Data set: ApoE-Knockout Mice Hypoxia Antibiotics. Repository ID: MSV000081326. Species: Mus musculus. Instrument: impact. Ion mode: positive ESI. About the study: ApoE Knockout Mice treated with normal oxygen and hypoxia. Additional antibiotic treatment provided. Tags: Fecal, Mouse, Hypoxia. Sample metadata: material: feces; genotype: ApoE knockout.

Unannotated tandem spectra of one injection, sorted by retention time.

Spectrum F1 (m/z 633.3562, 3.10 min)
DOMINANT, > 30 %: [633.3572]
INTERMEDIATE, 5–30 %: [85.0270, 107.0855, 119.0857, 122.0264, 130.0836, 131.0822, 135.1162, 143.0830, 144.1013, 145.1025, 148.0945, 149.1406, 151.1097, 157.1022, 158.0316, 159.1139, 164.0355, 173.1371, 183.0651, 196.0744, 213.1212, 215.1436, 234.0910, 274.1109, 278.1496, 285.1254, 291.1999, 355.2603, 388.2267, 411.2534, 412.2575, 421.1435, 488.3234, 569.2898, 631.3502]

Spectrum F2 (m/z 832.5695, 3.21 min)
DOMINANT, > 30 %: [299.2578, 440.2759]
INTERMEDIATE, 5–30 %: [155.0088, 216.0626, 268.2636, 300.2600, 379.2224, 422.2650, 441.2787]
MINOR, ≤ 5 %: [142.0252, 301.2616, 357.2765, 423.2685, 442.2767]

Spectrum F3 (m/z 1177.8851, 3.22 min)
DOMINANT, > 30 %: [357.2797]
INTERMEDIATE, 5–30 %: [358.2823, 375.2892, 785.5913]
MINOR, ≤ 5 %: [339.2678, 359.2845, 376.2919, 786.5946]

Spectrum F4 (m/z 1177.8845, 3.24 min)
DOMINANT, > 30 %: [357.2784]
INTERMEDIATE, 5–30 %: [339.2672, 358.2818, 375.2881, 785.5909]
MINOR, ≤ 5 %: [340.2702, 359.2845, 376.2918, 786.5932]

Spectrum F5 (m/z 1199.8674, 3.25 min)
DOMINANT, > 30 %: [415.2805]
INTERMEDIATE, 5–30 %: [413.2645, 414.2676, 416.2832, 433.2912, 434.2962, 807.5709, 808.5754]
MINOR, ≤ 5 %: [417.2865, 809.5733]

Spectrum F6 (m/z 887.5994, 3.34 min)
DOMINANT, > 30 %: [495.3066, 496.3146]
INTERMEDIATE, 5–30 %: [413.2663, 415.2809, 433.2910, 497.3086]
MINOR, ≤ 5 %: [87.0525, 102.0555, 134.1092, 137.1006, 162.0193, 201.1252, 202.1296, 219.1592, 264.2701, 283.1215, 357.2765, 407.3717, 410.3215, 414.2708, 416.2857, 417.1523, 424.1936, 427.3123, 430.2234, 434.3001, 473.3245, 483.3094, 485.3445, 498.3127, 500.4064, 513.2995, 557.2150, 733.0418, 783.2992, 885.5520]

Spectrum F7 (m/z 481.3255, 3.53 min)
DOMINANT, > 30 %: [481.3275]
INTERMEDIATE, 5–30 %: [91.0569, 95.0849, 105.0710, 119.0902, 124.9994, 138.0139, 138.0654, 139.0774, 141.1051, 142.0481, 149.0942, 172.0453, 176.9988, 180.1014, 189.1407, 190.1664, 191.1067, 192.1708, 213.1679, 240.1056, 245.1600, 263.1093, 279.2000, 287.1973, 293.1198, 308.2945, 309.3002, 330.1076, 390.3118, 411.3304, 437.1408, 463.2875, 463.3228, 465.2946, 479.3023]

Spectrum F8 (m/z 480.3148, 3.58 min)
DOMINANT, > 30 %: [480.3153]
INTERMEDIATE, 5–30 %: [79.0482, 86.0632, 95.0863, 107.0855, 109.1003, 110.1295, 123.0744, 125.0011, 135.1131, 136.9981, 145.0986, 149.0938, 149.1207, 157.1018, 161.1006, 161.1374, 171.1166, 179.1779, 188.1537, 193.0853, 203.1342, 221.0193, 221.1111, 285.1794, 287.1271, 308.2897, 309.2944, 341.2877, 368.3083, 378.3117, 388.3393, 394.3073, 407.2152, 421.2869, 463.2829]

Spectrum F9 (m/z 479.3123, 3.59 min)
DOMINANT, > 30 %: [479.3115]
INTERMEDIATE, 5–30 %: [308.2955]
MINOR, ≤ 5 %: [81.0738, 84.0795, 85.0647, 95.0795, 107.0891, 110.0709, 119.0862, 121.0990, 135.1209, 143.0895, 149.0987, 149.1310, 150.1015, 157.1019, 160.1213, 187.1482, 192.1183, 199.1427, 203.1416, 207.0830, 217.1570, 219.1679, 225.0907, 229.1621, 233.1403, 235.1678, 247.1501, 292.7209, 340.2965, 356.2705, 357.2597, 411.3184, 413.3311, 441.3211]

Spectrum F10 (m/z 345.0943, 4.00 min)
DOMINANT, > 30 %: [217.1579]
INTERMEDIATE, 5–30 %: [105.0363, 119.0866, 145.1037, 147.1180, 149.0937, 161.0972, 203.1427, 204.1494, 218.1608, 221.1564, 235.1697, 297.0890, 315.1009, 317.1090]
MINOR, ≤ 5 %: [79.0568, 95.0718, 118.0743, 133.0839, 134.1070, 143.0895, 145.0615, 170.1126, 177.1230, 181.0943, 187.1495, 196.0634, 201.1271, 219.1138, 259.2026, 269.0524, 283.0815, 298.0955, 299.0998, 301.0995, 315.1513]

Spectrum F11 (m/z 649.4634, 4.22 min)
DOMINANT, > 30 %: [649.4639]
INTERMEDIATE, 5–30 %: [107.0891, 117.0690, 135.0818, 147.0444, 155.0100, 156.1372, 184.0740, 184.8842, 189.1296, 199.1481, 211.0404, 243.1777, 248.1560, 260.1844, 272.1819, 291.0096, 291.1217, 294.0989, 335.2199, 337.1210, 337.1868, 337.2349, 347.1321, 350.6583, 353.1986, 432.1544, 447.2616, 453.3263, 488.3542, 515.3364, 525.1289, 536.2717, 624.7484, 630.6455, 646.4596]

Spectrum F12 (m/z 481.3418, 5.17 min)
DOMINANT, > 30 %: [481.3441]
INTERMEDIATE, 5–30 %: [147.1242, 149.0507, 151.0719, 182.0548, 184.0751, 185.1254, 187.0922, 192.1013, 223.0607, 224.0747, 225.0456, 272.1163, 300.0643, 339.2415, 347.1731, 463.3257, 465.3377, 466.3392]
MINOR, ≤ 5 %: [227.0209, 299.0650, 357.2769, 479.3380]

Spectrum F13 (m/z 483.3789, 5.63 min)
DOMINANT, > 30 %: [483.3789]
INTERMEDIATE, 5–30 %: [215.1263, 271.0991, 287.2060, 313.2735, 402.2875, 453.3715, 454.3812, 481.3633]
MINOR, ≤ 5 %: [165.0918, 190.0237, 247.1346, 344.2081, 345.2296, 463.3139, 480.3362]

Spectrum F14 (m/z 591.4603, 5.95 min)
DOMINANT, > 30 %: [591.4587]
INTERMEDIATE, 5–30 %: [123.1113, 145.1022, 149.1310, 161.1359, 184.0773, 236.2335, 240.2614, 274.2228, 293.2071, 294.2102, 321.1397, 321.2421, 322.2391, 323.2415, 381.7427, 385.2942, 577.3721]

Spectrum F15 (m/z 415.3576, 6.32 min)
DOMINANT, > 30 %: [151.0752]
INTERMEDIATE, 5–30 %: [97.1000, 111.1118, 120.0681, 121.0651, 123.0778, 123.9636, 145.1024, 152.0791, 165.0923, 173.0978, 177.0904, 178.0921, 184.0731, 187.1075, 189.1354, 191.1051, 192.1116, 205.1265, 206.1200, 217.0819, 219.1052, 234.0974, 263.1516, 291.1510, 309.0829]
MINOR, ≤ 5 %: [111.0444, 151.0169, 163.1142, 213.1152, 219.1420, 235.0936, 288.2717]

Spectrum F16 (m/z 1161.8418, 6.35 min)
DOMINANT, > 30 %: [146.9812, 184.0736, 780.5522, 781.5542, 782.5660, 783.5693]
INTERMEDIATE, 5–30 %: [86.0946, 132.8371, 164.9961, 174.2096, 185.0757, 469.2959, 572.4830, 577.5151, 597.4919, 598.4464, 598.4977, 599.5003, 601.4855, 721.4861, 722.4783, 723.4946, 724.4977, 754.5239, 756.5548, 760.5810, 761.5873, 772.5582, 774.6053, 782.4631, 782.8755, 783.4404, 784.5703, 800.5879, 808.5890, 996.8627]

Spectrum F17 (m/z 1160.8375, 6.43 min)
DOMINANT, > 30 %: [184.0737, 780.5487, 782.5585]
INTERMEDIATE, 5–30 %: [86.0928, 109.1033, 124.9990, 135.1167, 146.9810, 164.9921, 242.1575, 573.4965, 597.4819, 598.4927, 599.4952, 600.5045, 601.5015, 698.4713, 709.4641, 721.3975, 721.4708, 722.4806, 723.4944, 724.5115, 758.5703, 765.6222, 769.5621, 774.5967, 781.5582, 782.4087, 783.5715, 784.5590, 788.6373, 809.5673, 809.6089, 810.5129, 810.6008]

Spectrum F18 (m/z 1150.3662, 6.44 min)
DOMINANT, > 30 %: [184.0726]
INTERMEDIATE, 5–30 %: [86.0977, 146.9810, 164.9936, 185.0797, 575.5035, 597.4779, 598.4880, 599.4968, 600.5026, 695.4556, 698.4954, 721.4729, 723.4962, 724.4958, 754.5145, 758.5611, 759.5803, 760.5740, 761.5878, 780.5579, 781.5574, 782.5678, 783.5692]
MINOR, ≤ 5 %: [49.0412, 198.0931, 223.1532, 239.2348, 577.5101, 722.4694, 756.5032, 757.5677, 760.4655, 763.5948, 784.5580, 794.5482]

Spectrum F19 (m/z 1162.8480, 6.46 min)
DOMINANT, > 30 %: [146.9804, 184.0735, 782.5657]
INTERMEDIATE, 5–30 %: [86.0987, 104.1098, 125.0039, 184.0351, 185.0804, 186.0778, 198.0882, 220.0671, 318.3625, 366.1753, 503.3110, 575.5037, 577.5186, 597.4831, 598.4951, 599.4999, 721.4822, 722.4781, 723.4962, 724.4951, 754.5528, 756.5554, 758.5617, 760.5760, 761.5964, 780.5449, 781.4992, 781.5558, 783.4886, 783.5712, 784.5724, 806.5609, 810.6031]

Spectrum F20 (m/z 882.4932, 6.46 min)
DOMINANT, > 30 %: [305.9804]
INTERMEDIATE, 5–30 %: [102.0855, 104.1068, 146.9803, 164.9961, 181.0300, 184.0742, 204.0909, 231.0816, 238.1586, 246.9058, 283.0012, 283.9998, 284.9950, 289.9788, 303.9856, 306.9774, 307.9784, 314.2715, 322.9196, 577.4969, 602.2487, 605.5427, 701.0143, 723.5059, 756.5109, 781.5252, 811.6027, 848.5244, 880.4698, 882.4843]

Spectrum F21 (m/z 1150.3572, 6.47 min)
DOMINANT, > 30 %: [184.0736]
INTERMEDIATE, 5–30 %: [146.9818, 185.0746, 239.2379, 478.3163, 597.4855, 599.5009, 721.4818, 723.4948, 758.5768, 760.5790, 761.5182, 761.5988, 780.5500, 781.5552, 782.5686, 783.5627, 784.5900, 785.5644]
MINOR, ≤ 5 %: [86.0902, 109.1037, 164.9941, 184.0336, 242.1822, 575.5072, 577.5253, 693.4834, 722.4774, 724.4912, 734.5662, 735.5719, 746.5616, 754.5474, 759.5782, 763.5858, 768.5575]

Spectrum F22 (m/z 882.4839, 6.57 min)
DOMINANT, > 30 %: [305.9805]
INTERMEDIATE, 5–30 %: [104.1057, 146.9819, 161.1157, 178.9541, 184.0739, 185.0740, 222.9032, 257.9666, 264.2685, 267.9878, 269.0023, 283.0078, 283.9955, 285.0079, 290.1307, 300.2887, 305.9189, 306.9789, 307.9852, 324.0035, 457.2417, 575.4975, 577.5239, 578.5150, 779.5508, 780.5728, 811.6183, 879.4843, 880.4719, 882.4904]

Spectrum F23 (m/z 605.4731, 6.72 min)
DOMINANT, > 30 %: [605.4747]
INTERMEDIATE, 5–30 %: [119.0857, 124.1164, 184.0754, 307.2241, 308.2272, 321.2349, 340.3461]
MINOR, ≤ 5 %: [239.2436, 254.1932, 307.1318, 309.1112, 309.1943, 322.2479, 349.2723, 523.4097]

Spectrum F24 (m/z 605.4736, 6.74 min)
DOMINANT, > 30 %: [307.2238, 605.4736]
INTERMEDIATE, 5–30 %: [308.2235, 321.2383, 322.2437]
MINOR, ≤ 5 %: [115.0674, 120.0919, 146.1259, 165.1648, 168.0617, 219.2081, 236.2317, 264.2696, 265.2909, 268.3011, 309.2271, 323.2437, 335.2882, 426.3373, 491.4529, 531.2756, 603.5378]

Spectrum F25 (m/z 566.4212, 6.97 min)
DOMINANT, > 30 %: [230.1527, 282.2795, 286.2165, 287.2191, 310.3097, 400.2861]
INTERMEDIATE, 5–30 %: [123.1158, 135.0796, 147.1194, 191.0930, 214.1173, 228.1340, 231.1532, 242.1635, 258.1908, 269.1811, 271.1872, 281.2931, 284.2905, 288.2226, 299.2917, 300.2887, 311.3189, 324.2664, 327.3349, 339.3407, 355.2467, 356.2204, 371.2436, 382.2806, 385.2597, 393.3154, 401.2879, 428.3219, 437.3658, 564.6085]

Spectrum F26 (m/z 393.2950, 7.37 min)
DOMINANT, > 30 %: [134.0965]
INTERMEDIATE, 5–30 %: [107.0890, 133.0917, 149.0189, 150.0222, 252.1748, 265.9587, 281.1702, 322.2589, 323.2536]

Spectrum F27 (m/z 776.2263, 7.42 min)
DOMINANT, > 30 %: [167.0522, 223.0656, 285.0089, 299.0594, 355.0692, 356.0665, 359.0292, 429.0870]
INTERMEDIATE, 5–30 %: [131.0779, 184.0725, 185.0735, 224.0651, 225.0415, 281.0518, 297.0827, 300.0651, 300.2852, 301.0567, 303.0212, 341.0201, 343.0115, 355.0004, 357.0687, 360.0247, 361.0256, 371.0989, 373.0881, 374.0822, 375.0769, 430.0935, 431.0917, 445.1102, 446.1259, 597.4806, 721.4768, 756.8801]

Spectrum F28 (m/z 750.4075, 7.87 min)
DOMINANT, > 30 %: [709.3801, 710.3838, 711.3815]
INTERMEDIATE, 5–30 %: [184.0729, 712.3838]
MINOR, ≤ 5 %: [106.0676, 117.0844, 175.1315, 291.2276, 441.2850, 487.1934, 554.3710, 653.3217, 654.3273, 693.3573, 695.3602, 696.3531, 709.2138, 710.6477, 713.3786, 737.4943, 746.8560]

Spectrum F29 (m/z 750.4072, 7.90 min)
DOMINANT, > 30 %: [709.3801, 710.3817, 711.3789]
INTERMEDIATE, 5–30 %: [106.0676, 184.0772, 693.3430, 709.2505, 712.3789, 713.3830]
MINOR, ≤ 5 %: [133.0850, 186.0723, 251.1706, 307.1916, 339.2380, 438.3039, 442.6624, 447.2801, 465.1335, 521.2244, 611.5349, 653.3038, 655.3265, 662.4474, 681.5024, 686.6878, 688.7349, 693.9324, 694.3675, 695.2725, 695.3325, 708.3867, 710.2745, 714.2846, 734.5743, 748.6278]
